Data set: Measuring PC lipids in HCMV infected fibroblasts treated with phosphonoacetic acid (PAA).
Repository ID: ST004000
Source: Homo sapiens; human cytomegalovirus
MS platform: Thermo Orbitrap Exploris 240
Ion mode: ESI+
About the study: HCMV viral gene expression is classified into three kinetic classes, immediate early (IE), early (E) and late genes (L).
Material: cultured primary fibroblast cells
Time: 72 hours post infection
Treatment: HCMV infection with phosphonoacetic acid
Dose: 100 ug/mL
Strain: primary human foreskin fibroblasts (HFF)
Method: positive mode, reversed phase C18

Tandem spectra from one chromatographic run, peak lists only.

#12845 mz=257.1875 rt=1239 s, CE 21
[picco 257.1875 int. 100; picco 196.0054 int. 2; picco 195.0126 int. 1; picco 55.9167 int. 1; picco 223.1449 int. 1; picco 53.0057 int. 1; picco 246.3115 int. 1; picco 94.0075 int. 1; picco 122.1241 int. 1; picco 211.0520 int. 1]

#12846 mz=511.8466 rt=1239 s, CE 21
[picco 327.2018 int. 100; picco 469.8015 int. 71; picco 133.0857 int. 62; picco 114.9671 int. 53; picco 96.1296 int. 51; picco 280.1602 int. 50; picco 110.8871 int. 50; picco 310.3590 int. 48; picco 101.9482 int. 46]

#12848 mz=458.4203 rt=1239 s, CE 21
[picco 88.1122 int. 100; picco 403.7582 int. 65; picco 181.9994 int. 62; picco 92.9403 int. 58; picco 188.2019 int. 53]

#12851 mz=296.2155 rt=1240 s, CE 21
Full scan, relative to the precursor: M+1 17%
[picco 296.2155 int. 100; picco 207.1856 int. 43; picco 125.1073 int. 23; picco 90.9767 int. 2]

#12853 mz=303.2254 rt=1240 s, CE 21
[picco 102.1277 int. 100; picco 88.1123 int. 11; picco 101.8558 int. 7; picco 54.0775 int. 6]

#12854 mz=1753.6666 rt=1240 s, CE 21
[picco 1133.6805 int. 100; picco 1047.2618 int. 100; picco 619.0836 int. 98; picco 1241.2318 int. 96; picco 477.1593 int. 96; picco 435.1275 int. 89; picco 167.0961 int. 87; picco 1010.7692 int. 87; picco 196.3833 int. 85]

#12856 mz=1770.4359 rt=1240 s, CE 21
[picco 238.2656 int. 100; picco 1140.7590 int. 96; picco 166.0025 int. 88; picco 529.6042 int. 85; picco 223.2630 int. 85; picco 897.5945 int. 84; picco 1308.6288 int. 82; picco 576.7760 int. 80; picco 183.6375 int. 79; picco 1559.4355 int. 77; picco 271.2129 int. 74; picco 179.0274 int. 71; picco 159.8664 int. 67]

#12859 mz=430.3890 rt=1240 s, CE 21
[picco 158.9640 int. 100; picco 60.0809 int. 27; picco 64.9775 int. 12; picco 321.8530 int. 9; picco 398.8169 int. 9; picco 430.3877 int. 8; picco 75.1035 int. 8]

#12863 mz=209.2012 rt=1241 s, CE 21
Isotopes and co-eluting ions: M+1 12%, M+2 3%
[picco 209.2010 int. 100; picco 149.0233 int. 4]

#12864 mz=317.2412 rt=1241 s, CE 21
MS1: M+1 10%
[picco 102.1277 int. 100; picco 247.7744 int. 10; picco 158.0735 int. 9; picco 290.0060 int. 9]

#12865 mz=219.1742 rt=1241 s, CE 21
[picco 219.1742 int. 100; picco 125.1693 int. 3]

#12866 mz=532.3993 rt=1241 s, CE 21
[picco 142.1229 int. 100; picco 76.7944 int. 31; picco 68.1511 int. 31; picco 83.7876 int. 28; picco 98.1797 int. 28; picco 141.6847 int. 27; picco 68.1962 int. 27; picco 175.5824 int. 27; picco 64.6414 int. 26; picco 125.7535 int. 25]

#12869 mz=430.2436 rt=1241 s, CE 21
[picco 158.9639 int. 100; picco 430.2425 int. 75; picco 60.0809 int. 12; picco 64.9774 int. 10; picco 360.0276 int. 9; picco 211.0612 int. 8; picco 87.0729 int. 8; picco 316.2236 int. 8; picco 413.4088 int. 8; picco 66.9788 int. 8; picco 78.0909 int. 7; picco 121.0181 int. 7]

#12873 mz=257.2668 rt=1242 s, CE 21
[picco 257.2669 int. 100; picco 195.0123 int. 3; picco 196.0054 int. 2; picco 66.9313 int. 1; picco 194.0091 int. 1; picco 57.0337 int. 1; picco 173.0281 int. 1]

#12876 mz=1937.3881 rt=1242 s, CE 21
[picco 1704.9110 int. 100; picco 216.7146 int. 92; picco 1856.9224 int. 91; picco 273.7195 int. 86; picco 606.6208 int. 84; picco 275.6075 int. 84; picco 221.3740 int. 79; picco 280.9829 int. 79]

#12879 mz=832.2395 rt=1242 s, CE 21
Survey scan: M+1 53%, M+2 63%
[picco 832.2361 int. 100; picco 355.0695 int. 55; picco 281.0511 int. 18; picco 170.1903 int. 17; picco 299.0612 int. 12; picco 221.0844 int. 12; picco 577.1205 int. 10; picco 314.2233 int. 10; picco 274.8074 int. 9; picco 208.0621 int. 9; picco 446.2396 int. 8; picco 462.9015 int. 8; picco 497.1109 int. 8; picco 92.8978 int. 7]

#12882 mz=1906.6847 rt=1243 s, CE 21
[picco 212.0131 int. 100; picco 1187.3390 int. 98; picco 1474.4548 int. 90; picco 955.8020 int. 88; picco 349.2206 int. 87; picco 381.2854 int. 84]

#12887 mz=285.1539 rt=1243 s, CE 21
[picco 285.1536 int. 100; picco 243.1069 int. 87; picco 159.0131 int. 64; picco 201.0600 int. 47; picco 116.9660 int. 40; picco 241.0914 int. 31; picco 240.1009 int. 9; picco 184.1376 int. 8; picco 209.1306 int. 8]

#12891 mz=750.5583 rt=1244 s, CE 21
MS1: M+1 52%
[picco 88.1121 int. 100; picco 750.5585 int. 57]

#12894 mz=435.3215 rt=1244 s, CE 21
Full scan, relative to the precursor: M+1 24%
[picco 435.3243 int. 100; picco 333.3586 int. 24; picco 84.8821 int. 23; picco 204.0454 int. 23; picco 52.0011 int. 22]

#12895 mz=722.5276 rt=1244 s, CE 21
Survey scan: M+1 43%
[picco 722.5273 int. 100; picco 663.4536 int. 35; picco 607.3905 int. 29; picco 551.3283 int. 18; picco 495.2656 int. 10; picco 579.5431 int. 3; picco 674.3054 int. 3; picco 691.0936 int. 3; picco 147.8461 int. 3; picco 435.7921 int. 3; picco 461.0043 int. 3; picco 122.0463 int. 3]

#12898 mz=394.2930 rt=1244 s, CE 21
[picco 209.1173 int. 100; picco 202.0657 int. 89; picco 72.0890 int. 65; picco 217.9725 int. 57; picco 225.0013 int. 53; picco 193.1520 int. 52; picco 126.0776 int. 51; picco 150.1606 int. 50; picco 91.0890 int. 49; picco 147.9429 int. 48]

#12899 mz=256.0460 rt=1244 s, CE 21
[picco 256.0460 int. 100; picco 194.0092 int. 58; picco 125.1073 int. 10]

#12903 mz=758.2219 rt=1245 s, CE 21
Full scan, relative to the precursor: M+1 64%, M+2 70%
[picco 758.2219 int. 100; picco 299.0613 int. 30; picco 359.0279 int. 17; picco 503.1082 int. 16; picco 281.0513 int. 15; picco 429.0889 int. 14; picco 415.0372 int. 13; picco 355.0695 int. 10; picco 341.0177 int. 7; picco 149.0448 int. 7; picco 221.0838 int. 6; picco 225.0432 int. 5; picco 167.0555 int. 5; picco 239.0957 int. 4; picco 107.0137 int. 3; picco 84.8696 int. 3; picco 426.0185 int. 3; picco 503.1475 int. 3; picco 523.0861 int. 3; picco 127.9429 int. 3]

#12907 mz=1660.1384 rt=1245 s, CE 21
[picco 170.2689 int. 100; picco 199.8739 int. 100; picco 236.0648 int. 98; picco 167.0578 int. 96; picco 237.5683 int. 95]

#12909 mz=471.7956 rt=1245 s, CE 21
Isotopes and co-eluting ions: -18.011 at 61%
[picco 102.1276 int. 100; picco 354.2206 int. 64; picco 131.8703 int. 62; picco 140.8685 int. 58; picco 74.0665 int. 55; picco 76.9602 int. 52]

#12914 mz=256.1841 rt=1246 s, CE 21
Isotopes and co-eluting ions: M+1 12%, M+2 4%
[picco 256.1840 int. 100; picco 194.0093 int. 4; picco 125.1072 int. 1]

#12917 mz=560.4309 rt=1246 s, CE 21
[picco 170.1535 int. 100; picco 203.4948 int. 67; picco 266.6939 int. 62; picco 67.2469 int. 57; picco 292.3239 int. 52; picco 95.7035 int. 52; picco 148.5911 int. 51; picco 165.5152 int. 50]

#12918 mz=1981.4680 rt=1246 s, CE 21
[picco 327.4796 int. 100; picco 294.8952 int. 96; picco 380.7029 int. 83; picco 370.0472 int. 81; picco 391.1862 int. 79; picco 294.1473 int. 75; picco 170.1181 int. 71]

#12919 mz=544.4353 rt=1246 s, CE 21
[picco 227.0836 int. 100; picco 477.1225 int. 44; picco 201.8407 int. 41]
